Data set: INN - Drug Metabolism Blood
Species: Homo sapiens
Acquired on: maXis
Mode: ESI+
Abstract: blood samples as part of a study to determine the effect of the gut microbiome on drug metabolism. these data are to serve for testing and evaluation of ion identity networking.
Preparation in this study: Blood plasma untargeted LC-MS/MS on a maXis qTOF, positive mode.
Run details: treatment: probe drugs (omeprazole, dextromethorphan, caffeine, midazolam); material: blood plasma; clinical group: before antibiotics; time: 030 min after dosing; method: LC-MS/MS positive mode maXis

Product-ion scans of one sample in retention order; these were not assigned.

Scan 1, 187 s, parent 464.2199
# TRACE (<5%)
299.142; 405.208; 408.030; 447.249; 459.131
# MINOR (5-20%)
253.200; 288.161; 298.127
# MAJOR (20-50%)
297.126
# DOMINANT (>50%)
464.219

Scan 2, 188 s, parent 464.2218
# MINOR (5-20%)
158.084; 225.108; 256.220; 298.113; 393.203; 407.177; 412.281; 443.240
# MAJOR (20-50%)
297.125
# DOMINANT (>50%)
464.222

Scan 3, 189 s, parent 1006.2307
# MINOR (5-20%)
176.115; 385.238; 561.421; 741.979; 819.698; 934.570; 944.161; 973.669; 999.461
# DOMINANT (>50%)
644.011

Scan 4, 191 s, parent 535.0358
# MINOR (5-20%)
188.085; 260.964; 303.990; 332.982; 346.980; 347.974; 356.025
# MAJOR (20-50%)
302.987; 348.978
# DOMINANT (>50%)
535.037

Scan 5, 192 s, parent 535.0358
# MINOR (5-20%)
133.093; 171.089; 188.080; 302.987; 303.008; 348.980; 366.140; 474.084; 533.291
# DOMINANT (>50%)
535.039

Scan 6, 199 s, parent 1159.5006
# MAJOR (20-50%)
136.075; 143.121; 284.125; 656.842; 1047.469; 1060.555; 1155.923; 1157.895
# DOMINANT (>50%)
86.096; 120.081

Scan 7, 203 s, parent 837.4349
# MAJOR (20-50%)
187.146; 211.109; 257.123; 272.174; 344.219; 772.033; 827.408; 834.239
# DOMINANT (>50%)
215.143; 343.213

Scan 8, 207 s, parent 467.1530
# MINOR (5-20%)
227.085; 241.235; 255.215; 271.209; 273.224; 288.015; 295.000; 337.254
# MAJOR (20-50%)
412.287
# DOMINANT (>50%)
291.120

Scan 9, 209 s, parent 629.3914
# MINOR (5-20%)
401.333
# MAJOR (20-50%)
339.264; 381.315; 399.331; 433.320; 434.317; 450.323
# DOMINANT (>50%)
414.297; 417.338; 432.310

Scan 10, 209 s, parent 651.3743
# MINOR (5-20%)
151.154; 284.852; 299.149; 332.946; 472.303; 476.358; 494.349; 648.343
# DOMINANT (>50%)
475.340; 651.367

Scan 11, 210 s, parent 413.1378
# MINOR (5-20%)
131.088; 144.935; 160.950; 268.823; 285.189; 306.237; 365.321; 367.117; 413.140
# DOMINANT (>50%)
142.940

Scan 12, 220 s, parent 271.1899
# TRACE (<5%)
111.077; 176.150; 184.957; 238.270; 248.987; 255.201
# MINOR (5-20%)
255.167
# DOMINANT (>50%)
271.190

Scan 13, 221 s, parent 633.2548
# TRACE (<5%)
205.101; 317.121
# MINOR (5-20%)
283.106; 286.133; 300.143; 327.135; 429.164; 456.303
# MAJOR (20-50%)
299.142
# DOMINANT (>50%)
633.256

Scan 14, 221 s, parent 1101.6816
# MAJOR (20-50%)
120.079; 130.051; 138.053; 147.076; 382.442; 537.236; 1058.836; 1093.526
# DOMINANT (>50%)
248.126; 416.217

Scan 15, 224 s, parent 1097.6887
# MINOR (5-20%)
270.150; 274.092; 440.218; 702.331
# MAJOR (20-50%)
120.081; 136.077; 147.077; 248.124; 417.223
# DOMINANT (>50%)
416.218

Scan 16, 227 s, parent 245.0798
# MINOR (5-20%)
124.087; 125.091; 173.095; 215.088
# DOMINANT (>50%)
245.078

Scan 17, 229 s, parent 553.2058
# MINOR (5-20%)
253.099; 331.165; 343.226; 366.161; 478.119; 507.225; 508.202; 551.235
# DOMINANT (>50%)
377.172; 553.204

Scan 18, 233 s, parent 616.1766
# MINOR (5-20%)
256.214; 299.135; 331.955; 469.150; 477.982; 558.162; 581.223; 614.178
# MAJOR (20-50%)
557.161
# DOMINANT (>50%)
616.178

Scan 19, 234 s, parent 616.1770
# TRACE (<5%)
204.977; 266.982; 300.155; 326.133; 559.172
# MINOR (5-20%)
498.153; 557.165; 558.160; 614.179
# DOMINANT (>50%)
616.177

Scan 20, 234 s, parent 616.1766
# TRACE (<5%)
236.872; 499.151; 555.173; 556.167; 559.169
# MINOR (5-20%)
498.149; 557.163; 558.169; 614.177
# DOMINANT (>50%)
616.177

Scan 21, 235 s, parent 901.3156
# MINOR (5-20%)
557.163; 614.175; 618.193; 781.407; 886.950; 894.086; 899.684; 901.307
# MAJOR (20-50%)
617.181
# DOMINANT (>50%)
616.179

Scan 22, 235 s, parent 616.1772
# TRACE (<5%)
483.129; 499.152; 555.170; 558.168; 559.157; 559.191
# MINOR (5-20%)
498.151; 557.166; 614.185
# DOMINANT (>50%)
616.178

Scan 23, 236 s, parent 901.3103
# TRACE (<5%)
393.032; 505.239; 520.292; 615.980; 798.938
# MINOR (5-20%)
557.161; 614.181; 618.179
# MAJOR (20-50%)
617.183
# DOMINANT (>50%)
616.179

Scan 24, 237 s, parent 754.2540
# MINOR (5-20%)
286.128; 300.146; 317.097; 468.126; 502.000; 692.696; 736.283
# MAJOR (20-50%)
299.139; 585.279
# DOMINANT (>50%)
584.259

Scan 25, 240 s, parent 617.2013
# MINOR (5-20%)
311.953; 477.986; 497.154; 540.006; 558.010; 615.199
# MAJOR (20-50%)
498.149; 558.164
# DOMINANT (>50%)
557.165; 614.177

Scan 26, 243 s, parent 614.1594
# MINOR (5-20%)
221.165; 423.387; 472.254; 490.286
# MAJOR (20-50%)
194.080; 558.180; 572.148
# DOMINANT (>50%)
498.146; 557.160; 614.166

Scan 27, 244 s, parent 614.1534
# MINOR (5-20%)
221.008; 325.111; 535.252; 548.383; 570.026; 590.244
# MAJOR (20-50%)
220.086; 572.147; 573.149
# DOMINANT (>50%)
557.163

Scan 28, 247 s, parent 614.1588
# MAJOR (20-50%)
213.096; 271.017; 290.869; 311.966; 397.128; 555.174
# DOMINANT (>50%)
557.165; 572.149; 599.251; 614.159

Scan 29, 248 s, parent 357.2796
# MINOR (5-20%)
95.087; 147.111; 195.144; 215.180; 216.184; 233.134; 243.173; 247.169; 338.218
# DOMINANT (>50%)
357.284

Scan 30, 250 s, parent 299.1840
# MINOR (5-20%)
125.131; 175.150; 243.205; 253.184; 274.903; 278.220; 282.284; 282.846
# DOMINANT (>50%)
299.186

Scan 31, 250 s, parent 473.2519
# MINOR (5-20%)
80.950; 181.011; 199.019; 202.967; 217.041; 218.922; 381.285; 403.809; 431.237
# DOMINANT (>50%)
473.255

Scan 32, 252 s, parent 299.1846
# MINOR (5-20%)
174.954; 185.093; 217.890; 234.931; 247.868; 263.201; 277.139; 286.134; 297.254
# DOMINANT (>50%)
299.182

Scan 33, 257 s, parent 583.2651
# MINOR (5-20%)
141.132; 225.131; 226.108; 229.133; 252.115; 298.127; 495.260
# MAJOR (20-50%)
297.127; 299.134
# DOMINANT (>50%)
583.262

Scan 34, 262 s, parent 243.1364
# TRACE (<5%)
165.978; 175.867
# MINOR (5-20%)
145.953; 174.998; 186.073
# DOMINANT (>50%)
243.135

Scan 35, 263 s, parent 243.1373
# MINOR (5-20%)
186.010; 192.914; 198.981; 226.192
# DOMINANT (>50%)
243.136

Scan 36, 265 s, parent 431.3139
# MAJOR (20-50%)
109.068; 149.097; 215.146; 247.215; 293.138; 368.296; 377.288; 414.308
# DOMINANT (>50%)
395.298; 413.303

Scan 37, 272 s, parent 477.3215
# MINOR (5-20%)
99.987; 183.086; 290.221; 299.148; 317.257; 350.948; 389.237; 455.117; 457.287
# DOMINANT (>50%)
477.318

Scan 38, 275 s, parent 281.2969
# MINOR (5-20%)
97.066; 99.040; 193.166; 198.919; 219.214; 231.906; 239.238
# DOMINANT (>50%)
281.297

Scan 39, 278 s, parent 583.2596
# MINOR (5-20%)
87.045; 297.122; 299.133; 312.910; 341.097; 518.809; 519.021; 526.284; 581.167
# DOMINANT (>50%)
583.255

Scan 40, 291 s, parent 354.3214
# MINOR (5-20%)
113.078; 125.136; 172.085; 314.297; 330.215; 354.320
# MAJOR (20-50%)
177.133; 313.300; 332.307
# DOMINANT (>50%)
331.306

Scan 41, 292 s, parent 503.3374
# MINOR (5-20%)
223.025; 278.779; 283.180; 385.158
# MAJOR (20-50%)
219.178; 289.060; 339.265; 443.094; 501.391
# DOMINANT (>50%)
503.334

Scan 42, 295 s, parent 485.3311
# MINOR (5-20%)
248.247; 296.118; 314.846; 329.251; 413.351; 467.767
# MAJOR (20-50%)
131.088; 197.133; 291.235
# DOMINANT (>50%)
485.327

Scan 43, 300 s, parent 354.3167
# MINOR (5-20%)
99.066; 113.078; 117.072; 129.078; 149.110; 263.242
# MAJOR (20-50%)
313.302; 332.306; 354.317
# DOMINANT (>50%)
331.309

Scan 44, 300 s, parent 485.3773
# MAJOR (20-50%)
277.216; 305.250; 377.372; 413.336; 447.358; 468.381; 482.362; 483.300
# DOMINANT (>50%)
431.353; 467.381

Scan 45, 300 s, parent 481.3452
# MINOR (5-20%)
123.118; 179.145; 299.159; 340.255; 343.222; 423.340
# MAJOR (20-50%)
335.253; 479.340; 479.380
# DOMINANT (>50%)
481.348

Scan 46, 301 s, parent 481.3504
# MINOR (5-20%)
80.947; 155.088; 245.154; 375.658; 403.379; 420.353; 423.341; 479.347
# MAJOR (20-50%)
339.253
# DOMINANT (>50%)
481.351

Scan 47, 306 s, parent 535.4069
# MINOR (5-20%)
185.134; 223.174; 293.218; 339.239; 371.290; 451.209; 520.413; 532.366; 535.408
# DOMINANT (>50%)
533.382

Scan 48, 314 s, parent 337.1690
# MINOR (5-20%)
111.124; 174.993; 183.034; 199.022; 203.025; 229.037; 241.078; 277.705
# MAJOR (20-50%)
189.006
# DOMINANT (>50%)
337.169

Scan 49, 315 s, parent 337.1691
# MINOR (5-20%)
174.990; 199.003; 225.043; 237.096; 335.149
# MAJOR (20-50%)
170.998; 185.009; 189.006; 211.028
# DOMINANT (>50%)
337.167

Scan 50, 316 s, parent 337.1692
# MINOR (5-20%)
170.995; 182.998; 189.007; 199.024; 201.004; 225.042; 239.035; 239.063
# MAJOR (20-50%)
335.152
# DOMINANT (>50%)
337.168

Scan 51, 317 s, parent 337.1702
# MINOR (5-20%)
170.997; 174.990; 203.024; 205.062; 243.055; 282.111
# MAJOR (20-50%)
189.008; 199.029; 239.057
# DOMINANT (>50%)
337.166

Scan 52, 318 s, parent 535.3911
# MINOR (5-20%)
115.039; 171.105; 177.023; 245.228; 375.358; 503.407; 521.417
# MAJOR (20-50%)
533.385
# DOMINANT (>50%)
339.256; 535.396

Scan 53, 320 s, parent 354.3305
# MINOR (5-20%)
93.037; 131.089; 147.086; 295.293
# MAJOR (20-50%)
113.079; 117.074; 313.300; 314.299; 332.306
# DOMINANT (>50%)
331.305

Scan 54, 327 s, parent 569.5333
# TRACE (<5%)
310.320; 311.133; 317.247; 513.287; 526.301; 552.520; 566.399; 566.442
# MINOR (5-20%)
551.519
# DOMINANT (>50%)
569.533

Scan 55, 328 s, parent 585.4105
# MINOR (5-20%)
77.008; 299.142; 362.233; 470.385; 573.334; 583.263; 583.299; 583.404
# DOMINANT (>50%)
361.233; 585.411

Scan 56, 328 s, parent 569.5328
# MINOR (5-20%)
141.085; 245.110; 261.184; 313.297; 316.196; 543.312; 551.510; 567.570
# MAJOR (20-50%)
567.400
# DOMINANT (>50%)
569.531

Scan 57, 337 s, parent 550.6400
# DOMINANT (>50%)
101.062; 132.988; 151.139; 187.037; 279.239; 381.300; 384.748; 392.226; 414.327; 496.442

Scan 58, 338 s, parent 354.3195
# MINOR (5-20%)
75.030; 97.010; 131.090; 161.102; 314.298; 349.317
# MAJOR (20-50%)
313.299; 332.309; 354.322
# DOMINANT (>50%)
331.306

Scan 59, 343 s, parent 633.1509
# TRACE (<5%)
210.033; 337.165; 355.072; 373.099; 447.127; 630.474; 631.458
# MINOR (5-20%)
331.106; 372.102
# DOMINANT (>50%)
633.152

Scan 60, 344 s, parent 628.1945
# MINOR (5-20%)
281.050
# MAJOR (20-50%)
225.048; 299.063; 343.106; 357.067; 372.102
# DOMINANT (>50%)
223.065; 331.104; 355.070; 371.104
